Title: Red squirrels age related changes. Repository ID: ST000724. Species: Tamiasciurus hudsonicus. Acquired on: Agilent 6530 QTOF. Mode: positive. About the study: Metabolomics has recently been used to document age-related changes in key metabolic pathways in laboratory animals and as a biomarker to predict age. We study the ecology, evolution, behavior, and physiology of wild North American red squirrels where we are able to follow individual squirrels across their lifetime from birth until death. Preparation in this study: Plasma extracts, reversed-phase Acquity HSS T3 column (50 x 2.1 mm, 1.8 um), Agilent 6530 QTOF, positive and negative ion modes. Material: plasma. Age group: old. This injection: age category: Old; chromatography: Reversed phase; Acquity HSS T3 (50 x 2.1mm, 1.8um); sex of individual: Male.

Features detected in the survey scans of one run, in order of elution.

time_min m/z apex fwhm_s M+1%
17.19 143.959 6.8e3 3 -
17.19 96.962 3.8e3 164 -
17.20 369.205 3.2e3 8 -
17.21 353.230 9.2e3 7 -
17.21 259.094 3.3e3 5 -
17.21 386.255 3.0e3 12 -
17.22 426.247 6.9e3 9 29
17.22 355.241 5.0e3 6 -
17.22 239.162 4.6e3 7 -
17.24 230.175 4.7e3 6 -
17.24 347.193 3.1e3 4 -
17.25 303.217 1.2e4 5 33
17.25 341.166 1.0e4 5 21
17.25 357.139 5.2e3 5 -
17.25 356.131 3.4e3 6 -
17.26 252.158 4.0e3 6 -
17.26 259.172 3.5e3 5 21
17.27 287.187 1.6e4 5 20
17.27 269.180 6.6e3 4 18
17.27 443.235 5.1e3 5 36
17.28 818.086 6.1e3 5 163
17.28 207.137 3.8e3 6 -
17.29 185.153 3.2e3 5 -
17.29 272.258 3.0e3 6 -
17.31 343.174 9.8e3 5 24
17.31 279.160 3.4e3 10 -
17.32 367.192 3.2e3 6 -
17.33 318.301 3.1e3 5 35
17.34 516.269 3.1e3 5 -
17.35 538.245 3.1e3 5 -
17.36 237.149 7.2e3 6 18
17.36 179.143 4.1e3 5 20
17.36 371.184 3.7e3 7 -
17.36 197.154 3.2e3 5 -
17.36 349.202 4.0e3 6 -
17.38 263.163 6.2e3 5 19
17.38 213.151 4.7e3 6 -
17.38 307.191 3.2e3 5 21
17.39 235.147 3.9e3 4 -
17.40 140.994 3.0e3 17 -
